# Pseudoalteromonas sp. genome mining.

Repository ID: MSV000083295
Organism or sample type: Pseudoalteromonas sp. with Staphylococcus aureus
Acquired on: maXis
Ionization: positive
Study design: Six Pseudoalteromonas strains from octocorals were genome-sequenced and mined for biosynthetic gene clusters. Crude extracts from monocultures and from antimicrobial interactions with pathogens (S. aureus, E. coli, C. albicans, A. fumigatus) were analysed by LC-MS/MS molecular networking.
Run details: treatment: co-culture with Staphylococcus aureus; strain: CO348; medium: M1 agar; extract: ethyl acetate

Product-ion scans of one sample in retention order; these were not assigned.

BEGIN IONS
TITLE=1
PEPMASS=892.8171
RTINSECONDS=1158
501.2744 6
517.2770 7
577.5233 11
578.5146 6
591.5120 13
593.5115 11
621.5451 6
878.6061 6
889.7454 6
892.8171 100
END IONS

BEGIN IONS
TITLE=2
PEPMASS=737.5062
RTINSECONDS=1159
112.0749 11
115.1087 11
133.1011 12
197.0779 36
217.1517 10
525.3600 14
681.2681 11
735.4256 10
735.4969 30
737.4984 100
END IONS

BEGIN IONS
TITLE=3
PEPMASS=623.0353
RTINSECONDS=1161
393.9696 27
413.9770 15
415.9707 11
455.9888 23
475.9947 26
477.9882 42
540.0060 85
541.0056 15
558.0150 34
623.0323 100
END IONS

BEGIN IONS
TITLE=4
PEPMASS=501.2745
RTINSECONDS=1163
162.0483 5
206.0387 11
229.0470 6
455.2066 5
456.3438 6
459.2494 9
461.2889 10
486.3019 5
499.2509 12
501.2729 100
END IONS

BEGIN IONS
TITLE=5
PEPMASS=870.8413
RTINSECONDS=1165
196.1686 100
197.1750 10
213.1944 85
214.2003 20
516.4761 21
517.4800 10
533.5066 56
534.5048 27
577.5186 10
583.2782 10
END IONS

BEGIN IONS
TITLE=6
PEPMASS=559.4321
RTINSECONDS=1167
225.0544 9
291.1940 35
299.0650 10
305.2067 10
306.2147 11
357.0590 10
434.2964 7
518.2840 9
521.2270 10
559.4312 100
END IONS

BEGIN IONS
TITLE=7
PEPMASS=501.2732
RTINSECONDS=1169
109.0993 5
183.1163 4
206.0412 12
457.3321 7
459.2447 6
459.2798 5
461.2740 5
486.3040 8
499.2592 17
501.2703 100
END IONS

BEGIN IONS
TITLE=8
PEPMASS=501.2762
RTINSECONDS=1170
157.1329 8
206.0381 17
231.0276 6
342.2192 5
362.3236 5
454.2316 9
456.2242 6
483.2583 6
499.2605 14
501.2695 100
END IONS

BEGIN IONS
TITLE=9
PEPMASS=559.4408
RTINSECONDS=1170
165.0889 25
225.0435 37
283.0429 18
285.0101 19
291.1950 100
356.0590 19
465.0869 17
515.3373 17
517.2792 43
518.2873 29
END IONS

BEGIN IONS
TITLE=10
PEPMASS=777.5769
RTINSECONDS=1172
149.0432 26
197.0780 36
238.9647 24
252.9802 36
254.9605 96
256.9766 100
268.9797 22
270.9936 61
759.5595 47
760.5710 40
END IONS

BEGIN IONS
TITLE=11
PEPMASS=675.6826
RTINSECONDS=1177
109.1055 13
111.1167 15
135.1131 10
149.1308 15
303.3110 21
321.3150 48
338.3425 100
339.3452 34
673.4481 10
674.1467 10
END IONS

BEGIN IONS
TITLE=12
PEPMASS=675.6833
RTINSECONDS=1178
135.1122 12
153.1280 11
191.1466 9
197.0812 20
303.3048 15
321.3158 23
322.3175 9
338.3392 100
339.3383 25
349.1995 9
END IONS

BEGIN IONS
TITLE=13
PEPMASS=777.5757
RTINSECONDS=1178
197.0799 62
238.9684 49
252.9865 27
254.9621 92
256.9784 100
257.9740 24
270.9935 70
272.9881 29
759.5593 71
760.5641 31
END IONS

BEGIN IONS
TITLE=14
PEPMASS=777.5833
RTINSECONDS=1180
197.0810 45
238.9677 83
252.9817 45
254.9624 48
256.9747 100
270.9922 51
507.2439 24
554.0034 28
759.5576 66
760.5582 39
END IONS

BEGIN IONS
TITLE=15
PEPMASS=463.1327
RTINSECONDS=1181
207.0300 34
223.0627 87
224.0612 32
225.0418 97
226.0480 29
227.0331 21
281.0500 94
282.0476 22
299.0598 100
300.0619 52
END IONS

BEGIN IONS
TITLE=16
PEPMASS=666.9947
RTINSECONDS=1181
115.1084 58
117.0901 84
158.9868 40
166.0868 40
173.1524 100
175.1241 49
177.1099 46
185.1370 62
231.1972 69
233.1774 82
END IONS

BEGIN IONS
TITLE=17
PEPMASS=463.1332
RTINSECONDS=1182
207.0318 30
223.0641 86
224.0630 19
225.0409 100
266.9962 20
281.0498 57
283.0322 23
285.0125 27
299.0606 100
300.0598 29
END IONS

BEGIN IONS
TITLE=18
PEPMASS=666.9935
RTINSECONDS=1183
115.1081 24
117.0895 58
173.1517 100
175.1311 45
231.1897 28
233.1742 28
357.2076 24
487.3306 26
591.3091 45
622.0199 40
END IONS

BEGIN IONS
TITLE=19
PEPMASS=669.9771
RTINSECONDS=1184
115.1112 6
117.0863 8
140.9684 7
173.1512 22
231.1950 7
232.1964 6
647.5349 8
667.4044 10
667.7816 9
669.9683 100
END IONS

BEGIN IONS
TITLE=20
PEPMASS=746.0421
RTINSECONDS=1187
99.0781 31
157.1214 100
215.1591 29
233.1730 35
429.2810 22
597.2957 20
743.5748 33
743.6502 20
744.0499 48
746.0441 46
END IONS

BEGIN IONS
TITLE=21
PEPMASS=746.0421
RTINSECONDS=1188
157.1210 100
175.1298 19
177.1139 21
206.1377 24
215.1367 22
215.1651 38
217.1772 25
371.2433 20
411.2703 23
746.0387 29
END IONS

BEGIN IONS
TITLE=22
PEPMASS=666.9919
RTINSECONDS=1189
115.1112 46
173.1517 100
174.1554 15
231.1955 31
233.1765 24
289.2363 11
445.3142 15
487.3298 18
621.4179 12
664.4544 15
END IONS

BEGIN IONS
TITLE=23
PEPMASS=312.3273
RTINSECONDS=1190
102.0904 9
125.0821 5
165.0888 7
168.1179 7
177.1610 6
228.2309 6
253.1349 10
254.2875 6
268.1571 7
312.3286 100
END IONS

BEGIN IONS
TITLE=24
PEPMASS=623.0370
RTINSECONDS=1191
393.9668 20
413.9724 13
415.9729 13
455.9883 24
475.9931 21
477.9908 32
540.0042 87
541.0104 12
558.0159 34
623.0321 100
END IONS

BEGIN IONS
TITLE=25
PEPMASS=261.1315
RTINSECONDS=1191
123.0521 7
149.0834 6
163.0723 7
167.0727 7
177.1252 7
184.0995 6
186.0474 10
201.0916 7
233.1590 7
261.1297 100
END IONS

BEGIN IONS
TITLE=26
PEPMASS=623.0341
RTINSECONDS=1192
393.9690 16
413.9787 13
415.9692 13
455.9873 22
475.9940 24
477.9861 37
540.0033 99
541.0125 12
558.0133 26
623.0318 100
END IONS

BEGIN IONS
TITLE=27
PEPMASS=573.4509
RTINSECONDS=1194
95.0885 7
156.1167 8
267.0358 18
283.0296 21
285.0450 27
289.0212 7
295.2232 7
319.2216 62
539.2579 9
573.4493 100
END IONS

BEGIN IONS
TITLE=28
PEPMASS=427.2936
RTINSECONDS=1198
109.0998 18
213.1234 21
298.1647 100
299.1579 23
364.2205 19
381.2817 21
382.2335 58
383.2509 20
409.2788 32
425.2799 65
END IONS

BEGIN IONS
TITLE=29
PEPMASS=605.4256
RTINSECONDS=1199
210.1784 4
227.2186 6
255.1591 4
312.1948 5
563.1937 4
602.6453 5
603.4089 23
603.4742 4
603.5548 5
605.4214 100
END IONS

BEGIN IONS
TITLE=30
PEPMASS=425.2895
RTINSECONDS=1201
125.1097 6
298.1622 27
299.1653 7
309.3314 6
365.1942 5
381.2841 7
382.2354 6
423.1867 6
423.2962 6
425.2868 100
END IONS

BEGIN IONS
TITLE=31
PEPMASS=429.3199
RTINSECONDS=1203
131.0099 2
135.1149 3
157.1228 3
158.9568 2
187.1486 4
298.1652 11
382.2278 4
409.2867 3
427.2953 14
429.3187 100
END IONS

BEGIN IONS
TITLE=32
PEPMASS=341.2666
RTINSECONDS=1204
136.0753 8
157.1279 5
237.1635 5
244.1378 5
283.1689 5
301.1584 6
307.0822 7
339.1666 19
339.3555 8
341.2654 100
END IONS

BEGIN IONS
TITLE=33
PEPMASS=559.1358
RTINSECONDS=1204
146.0927 8
223.0590 7
226.9506 7
252.0238 6
282.0354 7
357.0681 26
385.2754 7
403.2673 6
517.2782 8
559.1307 100
END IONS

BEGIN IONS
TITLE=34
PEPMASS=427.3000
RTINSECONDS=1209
125.1098 6
167.1001 12
298.1660 29
309.3196 6
371.1854 7
380.2554 7
382.2388 6
383.2880 10
425.2216 6
427.3026 100
END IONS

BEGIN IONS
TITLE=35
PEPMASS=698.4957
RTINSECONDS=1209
158.9625 7
173.1544 6
201.1576 6
216.9185 5
226.9530 14
251.0303 9
301.2151 5
621.4254 6
696.1146 7
698.4885 100
END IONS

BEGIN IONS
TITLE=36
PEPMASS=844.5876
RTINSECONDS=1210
117.0907 6
175.1298 14
177.1179 9
215.1472 5
251.1888 5
447.3003 7
770.8467 5
841.6823 5
842.6949 5
844.5800 100
END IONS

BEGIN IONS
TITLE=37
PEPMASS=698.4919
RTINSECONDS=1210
102.1245 3
131.0917 2
146.0921 3
216.9153 3
226.9513 4
289.2397 2
496.8052 2
673.7914 3
696.0665 3
698.4889 100
END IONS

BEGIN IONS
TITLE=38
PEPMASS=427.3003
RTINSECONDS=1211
95.0865 9
169.1128 12
176.0613 8
195.0959 11
298.1635 16
361.2414 9
382.2320 18
383.2404 10
425.2280 11
427.3037 100
END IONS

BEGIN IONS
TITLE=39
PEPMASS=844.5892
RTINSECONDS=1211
115.0755 5
186.1243 5
226.9538 8
233.1716 7
266.8388 5
387.0020 5
523.2482 6
621.4503 6
840.5618 7
844.5794 100
END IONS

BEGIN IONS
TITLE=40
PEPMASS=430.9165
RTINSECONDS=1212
137.0738 8
158.9622 85
161.0166 9
226.9514 100
228.1045 8
318.0149 7
319.2912 8
428.3130 17
429.2776 14
429.3215 25
END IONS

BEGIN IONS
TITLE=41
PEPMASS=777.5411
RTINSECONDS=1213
238.9662 54
257.9805 54
270.9935 39
370.1379 39
438.8112 40
759.5592 100
760.5578 82
774.8582 41
775.5247 43
775.8493 67
END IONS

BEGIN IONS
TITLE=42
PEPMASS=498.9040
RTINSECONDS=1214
158.9619 74
226.9507 100
227.9505 5
245.1281 5
251.0265 9
296.2074 6
433.2495 6
451.2674 6
496.3071 7
496.3625 9
END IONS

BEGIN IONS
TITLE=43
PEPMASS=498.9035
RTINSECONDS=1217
102.1256 6
158.9612 100
161.0247 4
226.9500 60
294.1143 5
433.2471 8
451.2063 6
451.2578 8
457.3347 5
459.2730 5
END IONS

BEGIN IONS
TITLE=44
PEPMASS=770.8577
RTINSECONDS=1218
102.1281 3
158.9631 16
216.9210 5
226.9495 100
227.9507 4
294.9355 7
362.9276 25
378.2384 2
393.1229 2
430.9147 9
END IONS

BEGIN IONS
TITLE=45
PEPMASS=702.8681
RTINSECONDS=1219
158.9625 18
226.9507 100
294.9341 4
362.9251 10
430.9209 6
698.4913 4
698.9910 32
699.4919 45
699.9930 24
700.4886 9
END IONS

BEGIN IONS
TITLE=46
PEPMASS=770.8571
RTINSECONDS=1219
147.0011 3
158.9628 13
216.9190 4
226.9502 100
227.9556 5
228.9573 4
294.9356 11
362.9297 25
363.9273 4
430.9129 22
END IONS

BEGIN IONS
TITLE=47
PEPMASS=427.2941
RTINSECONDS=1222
167.1059 28
168.1107 13
213.1110 17
280.1608 10
298.1664 100
299.1612 16
382.2318 63
383.2362 13
409.2777 28
427.2935 43
END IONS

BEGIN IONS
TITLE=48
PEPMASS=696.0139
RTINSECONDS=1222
115.1114 34
173.1525 100
174.1551 22
214.1567 18
216.9207 33
226.9532 34
231.1944 39
232.1946 17
347.2731 17
487.3356 22
END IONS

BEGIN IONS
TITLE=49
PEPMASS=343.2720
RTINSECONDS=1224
136.0749 100
168.0996 91
178.0815 23
196.0944 47
235.1402 18
237.1579 48
253.1540 25
280.2011 61
282.2178 46
325.2581 75
END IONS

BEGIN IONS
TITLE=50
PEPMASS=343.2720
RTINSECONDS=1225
136.0738 100
168.1006 86
169.1024 24
196.0930 22
235.1453 25
237.1571 36
253.1534 47
280.2031 81
282.2174 37
325.2562 82
END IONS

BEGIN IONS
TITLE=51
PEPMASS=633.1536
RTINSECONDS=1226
357.0652 21
523.2169 41
533.1859 23
551.2028 100
552.2088 28
553.2081 63
569.2174 81
570.2198 22
587.2257 17
633.1491 79
END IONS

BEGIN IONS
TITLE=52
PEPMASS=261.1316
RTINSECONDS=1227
112.0737 9
126.0941 9
130.9945 8
136.0714 9
152.0517 8
206.1174 21
224.1311 10
234.1163 14
252.1243 16
261.1294 100
END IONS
